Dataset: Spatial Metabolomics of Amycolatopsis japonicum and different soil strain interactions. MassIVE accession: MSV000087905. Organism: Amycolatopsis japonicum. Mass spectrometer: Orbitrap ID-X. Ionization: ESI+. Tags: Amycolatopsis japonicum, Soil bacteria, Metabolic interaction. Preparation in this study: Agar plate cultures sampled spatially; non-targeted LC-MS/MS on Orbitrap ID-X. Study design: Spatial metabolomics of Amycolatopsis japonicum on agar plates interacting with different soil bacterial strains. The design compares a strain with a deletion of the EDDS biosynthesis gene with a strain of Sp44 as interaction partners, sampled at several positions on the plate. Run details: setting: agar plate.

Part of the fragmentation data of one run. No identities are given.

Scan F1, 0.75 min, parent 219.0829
159.0504(100.0), 84.0805(83.6), 85.0838(58.1), 177.0613(49.4), 62.9815(42.0), 219.0834(29.5), 86.9928(25.1), 85.0787(7.6), 92.8939(5.9), 72.9086(5.0), 80.9623(4.8)

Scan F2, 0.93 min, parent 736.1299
136.0637(100.0), 428.0440(47.8), 232.0869(14.7), 348.0764(13.7), 524.0643(12.2), 402.9483(5.3), 208.9010(5.2), 373.2748(5.0), 178.8193(4.8), 342.6616(4.6), 121.8431(4.4), 128.0457(4.4), 245.7490(4.4)

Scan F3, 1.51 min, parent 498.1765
184.0904(100.0), 230.0958(31.2), 186.1064(24.3), 228.0806(16.0), 127.0324(7.8), 310.2717(5.4), 90.8890(5.0)

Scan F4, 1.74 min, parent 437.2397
134.0972(100.0), 276.1575(23.3), 126.0919(19.9), 84.0810(18.6), 249.1249(12.2), 201.1248(7.8), 293.0614(5.5), 286.1420(5.2), 70.0651(4.0), 230.1507(3.9), 98.0960(3.4)

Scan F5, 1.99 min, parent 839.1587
136.0623(100.0), 428.0393(36.7), 232.0844(18.1), 348.0725(13.6), 97.0286(13.5), 250.0952(13.3), 137.0654(12.2), 430.0435(11.5), 524.0605(11.4), 429.0441(9.8), 526.0653(7.5), 542.0686(6.6), 298.0987(6.0), 300.0979(4.2), 251.0984(4.1), 349.0729(4.1), 525.0640(4.1), 233.0867(4.0)

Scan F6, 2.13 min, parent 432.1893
134.0963(100.0), 278.1507(15.0), 179.1181(10.1), 140.0819(3.3)

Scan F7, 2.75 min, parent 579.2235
134.0963(100.0), 331.1086(16.8), 418.1408(13.4), 249.1236(10.4), 579.2287(7.5), 260.9554(5.7), 133.0315(5.5), 424.1017(5.4), 434.1888(5.1), 565.0409(4.9), 83.9643(4.6), 170.0562(4.5)

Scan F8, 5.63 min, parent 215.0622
215.0622(100.0), 70.0648(26.8), 74.0961(12.1), 79.9404(5.4)

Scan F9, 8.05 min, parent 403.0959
258.0238(100.0), 240.0136(22.7), 339.0820(16.5), 286.0200(14.5), 304.0298(10.1), 209.2542(6.8), 347.9389(5.7), 72.0812(5.5), 237.1082(5.1)

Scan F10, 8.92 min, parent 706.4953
89.0608(100.0), 133.0880(49.1), 87.0449(11.3), 117.0922(9.6), 177.1142(9.0), 131.0731(6.3), 93.9277(5.7), 85.9787(5.6), 122.8731(5.5)

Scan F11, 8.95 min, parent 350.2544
133.1043(100.0), 171.1201(66.8), 143.0887(43.6), 105.0728(43.0), 109.0314(20.1), 135.0835(18.8), 115.0937(15.0), 107.0523(6.9), 156.1201(6.8), 91.0204(5.3), 77.0416(5.2), 218.1589(4.0), 144.1203(3.4), 151.1153(3.3), 255.7254(3.2)

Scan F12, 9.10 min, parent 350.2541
171.1201(100.0), 133.1043(95.0), 115.0937(90.2), 143.0887(72.6), 105.0729(49.3), 87.0623(29.7), 135.0834(19.6), 109.0315(19.2), 91.0206(17.1), 156.1205(6.1), 144.1205(5.3), 93.0366(5.1), 117.0732(4.8), 107.0521(4.6), 75.0260(4.5), 103.0579(3.8), 182.8773(3.4), 128.0895(3.1)

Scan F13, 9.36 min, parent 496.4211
89.0601(100.0), 283.1777(72.5), 133.0867(59.1), 177.1137(13.4), 197.1910(12.3), 239.1516(6.4), 195.1243(5.7), 95.0870(3.7), 313.8392(3.6)

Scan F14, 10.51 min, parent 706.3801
237.1176(100.0), 209.1217(54.1), 293.1810(36.6), 565.5272(21.4), 89.0614(17.3), 133.0876(11.7), 451.2281(10.6), 512.2823(8.6), 163.1143(8.0), 175.0636(5.8), 129.0598(5.6), 89.0561(5.4)

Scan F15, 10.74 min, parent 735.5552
89.0608(100.0), 133.0879(48.6), 90.0642(22.9), 134.0912(20.3), 550.3506(13.8), 549.3487(12.3), 87.0452(11.0), 177.1153(9.5), 135.0927(8.8), 91.0653(8.3), 735.5652(6.5), 178.1183(5.4), 131.0723(3.4)

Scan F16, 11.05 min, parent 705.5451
89.0609(100.0), 133.0880(58.1), 90.0643(26.1), 134.0914(20.7), 506.3241(15.7), 505.3203(15.0), 87.0453(12.8), 135.0930(12.3), 177.1153(9.7), 91.0655(8.9), 705.5529(4.8), 178.1186(4.7), 504.3181(4.4), 91.0591(3.8), 179.1195(3.6)

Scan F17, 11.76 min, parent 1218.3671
355.0688(100.0), 359.0273(54.6), 285.0095(49.4), 299.0614(41.0), 429.0876(28.1), 371.1005(23.6), 281.0511(20.4), 341.0176(16.3), 149.0444(15.8), 268.9771(13.6), 445.1223(8.7), 225.0427(8.6), 373.0783(6.3), 221.0835(5.9), 223.0632(5.3), 283.0309(4.8), 239.0947(4.7), 167.0547(4.6), 344.9752(4.6), 415.0378(4.2), 227.0201(3.4), 324.9879(3.3)

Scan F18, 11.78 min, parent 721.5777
397.2821(100.0), 347.2977(5.0), 397.2185(3.7)

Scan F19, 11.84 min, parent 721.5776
397.2820(100.0), 347.2973(4.5)

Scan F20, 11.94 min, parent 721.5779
397.2822(100.0), 397.2193(5.1), 347.2966(3.3)

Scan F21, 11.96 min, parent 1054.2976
355.0694(100.0), 299.0618(80.7), 221.0843(56.2), 356.0701(52.9), 359.0281(46.7), 149.0444(44.5), 239.0945(43.1), 225.0428(39.8), 281.0513(38.8), 285.0099(31.7), 300.0621(29.6), 429.0887(27.8), 167.0548(21.6), 360.0281(21.4), 430.0898(18.9), 415.0361(16.7), 344.9763(14.6), 341.0169(14.3), 282.0511(13.8), 240.0966(13.5), 227.0218(12.9), 222.0850(12.0), 503.1072(11.5), 416.0368(11.4), 286.0109(10.2), 268.9785(9.5), 342.0183(9.5), 504.1079(9.2), 295.1027(9.2), 419.9976(7.4), 418.9962(7.1), 283.0295(6.9), 226.0424(6.9), 345.9779(6.6), 150.0453(5.2), 373.0795(5.1)

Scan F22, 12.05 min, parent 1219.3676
355.0697(100.0), 359.0282(58.5), 285.0100(50.7), 299.0620(42.7), 356.0703(38.7), 429.0885(26.8), 371.1008(23.6), 360.0288(21.9), 281.0517(19.4), 149.0448(17.7), 268.9785(17.6), 341.0173(16.5), 430.0895(15.9), 225.0429(14.6), 286.0106(11.1), 300.0627(10.3), 223.0636(9.8), 372.1021(8.9), 445.1207(8.1), 342.0189(7.6), 324.9874(6.7), 282.0534(6.0), 167.0556(5.8), 221.0849(5.2), 283.0316(4.6), 239.0948(4.5), 415.0367(4.4), 446.1237(4.3), 269.9784(4.2), 303.0216(4.2), 373.0802(4.0), 227.0212(4.0), 344.9754(3.6)

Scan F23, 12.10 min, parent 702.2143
355.0760(100.0), 89.0608(94.4), 133.0879(60.5), 359.0344(44.6), 285.0149(36.3), 223.0675(35.8), 299.0673(35.1), 429.0967(31.8), 371.1077(31.4), 503.3152(26.0), 281.0563(18.8), 341.0237(18.7), 149.0471(15.3), 91.0586(14.5), 225.0468(14.5), 268.9830(12.8), 177.1151(12.8), 87.0452(9.6), 445.1281(8.6), 297.0878(7.2), 167.0582(5.2), 227.0261(4.3), 355.0219(4.0), 221.1422(3.5), 324.9923(3.4), 373.0874(3.1), 131.0723(3.0)

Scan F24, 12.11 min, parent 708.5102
495.2744(100.0), 708.5074(87.5), 551.3394(52.4), 607.4019(51.9), 663.4651(42.1), 89.0608(34.6), 439.2114(34.2), 133.0879(25.0), 327.2068(20.3), 383.1476(8.4), 177.1143(6.1), 87.0450(4.3), 357.0728(3.2)

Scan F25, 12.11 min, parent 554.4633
89.0601(100.0), 327.2044(64.4), 133.0868(55.3), 177.1134(17.8), 211.2067(16.1), 103.0394(14.8), 87.0445(11.7), 341.1859(7.7), 95.0860(5.8), 97.9525(4.6), 97.1018(4.3)

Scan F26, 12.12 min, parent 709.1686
709.1675(100.0), 496.2720(25.1), 89.0601(20.5), 552.3348(18.2), 495.2670(17.9), 133.0865(12.8), 608.3954(11.2), 551.3299(10.4), 327.2037(9.6), 664.4551(9.1), 439.2033(7.4), 440.2086(7.3), 607.3878(6.3), 383.1427(3.7), 494.6756(2.4), 117.0917(2.4), 537.9153(2.3), 503.7627(2.3), 251.7371(2.3), 617.1597(2.3)

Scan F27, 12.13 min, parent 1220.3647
355.0696(100.0), 356.0706(54.8), 359.0283(54.5), 285.0099(49.7), 299.0621(40.1), 357.0676(35.9), 360.0282(29.9), 429.0886(23.0), 281.0512(22.7), 149.0444(22.7), 361.0264(22.2), 371.1017(21.2), 430.0896(20.4), 341.0179(20.4), 286.0103(19.9), 300.0627(17.8), 431.0880(17.4), 268.9786(16.3), 372.1007(16.2), 287.0082(13.5), 358.0674(13.0), 225.0428(12.9), 301.0596(12.5), 167.0550(10.9), 282.0531(10.8), 223.0632(9.6), 342.0191(9.1), 373.0973(9.0), 343.0165(6.4), 221.0844(5.8), 362.0266(5.6), 432.0909(5.4), 445.1191(5.0), 415.0387(5.0), 283.0493(4.9), 270.9752(4.6)

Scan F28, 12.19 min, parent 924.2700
355.0689(100.0), 359.0273(44.2), 299.0616(35.6), 285.0097(35.3), 429.0879(33.1), 371.1002(26.4), 341.0172(18.5), 281.0512(15.2), 223.0635(14.7), 149.0446(12.5), 268.9781(12.0), 225.0428(9.8), 445.1192(8.5), 221.0844(4.9), 167.0551(4.6), 415.0359(4.5), 373.0798(4.1), 324.9867(3.9), 344.9757(3.8), 342.9961(3.2), 297.0825(3.1), 303.0193(3.1)

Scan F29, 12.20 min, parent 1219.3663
355.0695(100.0), 359.0280(53.1), 285.0098(50.6), 299.0621(46.3), 356.0699(36.0), 429.0887(28.3), 357.0675(26.1), 371.1009(25.7), 281.0513(21.4), 149.0443(18.1), 341.0183(17.8), 360.0284(16.7), 268.9785(15.6), 361.0264(13.8), 286.0099(13.4), 300.0624(12.9), 225.0427(12.0), 431.0857(11.6), 430.0898(11.4), 373.0971(9.8), 223.0633(9.5), 287.0076(8.0), 372.1014(7.9), 342.0164(7.3), 167.0546(6.4), 445.1216(6.2), 301.0599(5.7), 344.9759(5.6), 282.0516(5.4), 221.0840(5.2), 239.0952(5.1), 227.0218(4.8), 343.0129(4.6), 324.9865(4.3), 415.0366(4.2), 447.1146(3.8)

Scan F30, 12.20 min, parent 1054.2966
355.0695(100.0), 299.0622(66.6), 221.0843(44.9), 149.0444(43.3), 356.0698(42.8), 359.0280(38.7), 239.0948(38.0), 281.0514(33.6), 225.0428(28.1), 300.0628(26.9), 429.0889(25.9), 285.0097(22.6), 360.0290(16.2), 430.0896(15.8), 167.0552(15.1), 341.0178(13.1), 344.9763(12.8), 282.0515(12.5), 222.0855(12.3), 240.0953(11.2), 415.0369(10.9), 227.0224(10.8), 416.0377(10.7), 226.0444(9.7), 286.0115(8.5), 373.0806(7.5), 268.9782(7.2), 342.0186(6.5), 295.1053(5.8), 418.9958(5.8), 504.1047(5.8), 503.1074(5.3), 150.0454(5.2), 324.9872(4.4), 345.9796(4.4), 296.1047(4.0)

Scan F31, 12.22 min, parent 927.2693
356.0708(100.0), 355.0703(97.4), 357.0682(81.8), 285.0102(63.4), 299.0627(47.2), 359.0299(47.1), 361.0266(39.8), 360.0292(38.7), 358.0679(38.1), 430.0911(31.8), 431.0886(31.0), 286.0109(30.3), 149.0446(27.4), 300.0632(27.4), 372.1017(26.9), 429.0914(26.6), 287.0089(25.6), 223.0646(24.5), 371.1013(24.1), 432.0883(23.8), 281.0517(21.3), 225.0428(19.8), 362.0263(19.7), 301.0596(19.7), 587.5491(15.9), 224.0643(15.6), 342.0164(15.2), 373.0971(14.5), 167.0555(13.5), 341.0181(13.0), 268.9778(12.6), 374.0970(11.3), 343.0161(10.2), 269.9804(9.9), 282.0510(9.8), 226.9520(9.0)

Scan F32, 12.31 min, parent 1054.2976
355.0698(100.0), 299.0621(80.4), 221.0846(54.0), 356.0711(51.9), 149.0445(49.6), 239.0952(43.7), 359.0285(43.3), 281.0515(38.3), 225.0431(36.6), 300.0627(33.6), 285.0099(31.3), 429.0891(24.9), 430.0903(21.2), 360.0289(19.8), 344.9765(19.7), 167.0551(19.2), 222.0848(15.5), 415.0372(15.3), 341.0181(14.4), 240.0964(12.2), 282.0530(11.5), 227.0217(10.3), 503.1076(9.6), 504.1118(9.4), 268.9773(8.6), 286.0100(8.6), 416.0349(8.5), 226.0453(8.1), 283.0296(6.7), 400.9867(6.3), 295.1033(6.2), 418.9955(6.1), 345.9786(5.8), 150.0447(5.0), 342.9963(5.0), 419.9948(4.8)

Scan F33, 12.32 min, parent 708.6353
495.2747(100.0), 89.0608(84.0), 551.3386(59.8), 133.0878(55.5), 607.4017(54.7), 663.4645(36.7), 439.2108(33.9), 327.2066(23.4), 117.0925(13.4), 177.1150(12.6), 383.1472(10.4), 87.0451(7.9), 239.1516(6.2), 85.1019(4.9), 195.1252(4.2), 221.1419(4.2), 151.0983(3.7), 131.0711(3.5)

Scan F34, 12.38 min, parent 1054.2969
355.0697(100.0), 299.0620(68.7), 221.0846(42.7), 359.0280(42.5), 239.0949(36.7), 149.0447(33.2), 281.0517(32.4), 429.0887(29.5), 225.0431(24.6), 285.0100(23.9), 415.0371(19.2), 341.0176(15.7), 167.0555(14.2), 344.9769(14.2), 503.1070(11.6), 418.9951(9.0), 227.0224(8.5), 295.1038(7.5), 268.9791(5.8), 373.0809(4.6), 283.0307(4.3), 299.1012(3.3), 324.9851(3.3), 400.9846(3.2), 369.1200(3.1), 489.0571(3.0)

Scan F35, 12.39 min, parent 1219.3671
355.0693(100.0), 285.0098(51.9), 359.0278(51.6), 299.0618(47.9), 356.0697(41.9), 371.1005(29.2), 357.0675(28.1), 429.0880(27.4), 360.0278(22.8), 341.0180(20.4), 281.0509(19.2), 149.0443(18.0), 361.0262(17.7), 268.9778(16.2), 430.0898(15.4), 286.0103(14.8), 300.0620(14.2), 225.0427(12.7), 431.0876(11.8), 287.0084(11.4), 223.0631(10.3), 301.0597(8.7), 372.1026(8.5), 167.0549(8.2), 373.0961(7.5), 282.0524(7.5), 342.0180(7.1), 344.9771(6.7), 445.1183(5.7), 221.0842(5.5), 227.0219(5.3), 269.9784(5.2), 415.0348(4.9), 446.1183(4.2), 239.0949(3.9), 324.9883(3.5)

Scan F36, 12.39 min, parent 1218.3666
355.0694(100.0), 359.0280(54.0), 285.0099(44.9), 299.0619(39.0), 429.0882(27.1), 371.1004(25.0), 281.0513(19.2), 341.0177(19.1), 149.0445(16.3), 268.9780(15.1), 225.0428(9.2), 445.1206(8.7), 223.0636(7.3), 344.9759(5.6), 167.0552(5.3), 324.9866(5.3), 415.0354(4.5), 221.0845(3.9), 373.0802(3.8), 227.0225(3.6), 303.0208(3.4), 503.1094(3.3), 239.0946(3.3), 342.9962(3.2)

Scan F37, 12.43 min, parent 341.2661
341.2667(100.0), 64.9772(10.8), 73.0467(7.5), 317.2763(6.2), 230.8061(5.9), 87.8639(5.8)

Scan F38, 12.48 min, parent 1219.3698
355.0702(100.0), 357.0684(76.2), 356.0711(67.2), 285.0110(60.6), 359.0286(50.1), 299.0623(48.4), 361.0267(40.9), 360.0305(37.2), 287.0085(32.7), 149.0449(32.3), 286.0108(32.3), 358.0688(29.1), 281.0523(27.8), 300.0630(27.4), 431.0880(26.8), 301.0600(25.5), 371.1014(23.2), 429.0903(22.0), 430.0889(21.6), 341.0186(19.5), 373.0977(16.8), 225.0431(16.4), 372.1017(15.2), 343.0141(13.9), 268.9795(13.9), 342.0204(13.5), 362.0269(12.8), 223.0631(11.2), 445.1192(10.7), 270.9768(10.7), 432.0867(10.5), 167.0557(10.3), 282.0525(10.0), 269.9803(9.5), 283.0501(8.9), 221.0843(8.1)

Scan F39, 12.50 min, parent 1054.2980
355.0693(100.0), 299.0619(73.5), 221.0842(42.0), 359.0279(40.3), 149.0444(37.4), 281.0511(35.3), 239.0947(34.4), 225.0430(30.0), 285.0097(27.0), 429.0885(26.4), 415.0370(18.4), 167.0549(15.6), 341.0179(15.1), 344.9756(15.0), 503.1082(10.9), 227.0218(8.5), 418.9960(8.2), 268.9789(7.4), 295.1039(7.3), 373.0800(5.5), 324.9862(5.2), 283.0294(4.9), 326.9656(3.1)

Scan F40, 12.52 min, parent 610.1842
355.0699(100.0), 285.0102(28.5), 221.0848(26.1), 299.0623(24.1), 239.0953(20.7), 149.0450(16.0), 91.0573(13.5), 281.0520(12.9), 268.9787(11.0), 418.9954(6.8), 167.0557(6.3), 310.3109(6.1), 282.2799(5.9), 415.0372(5.9), 344.9767(5.0), 400.9854(4.5), 373.0806(3.3)
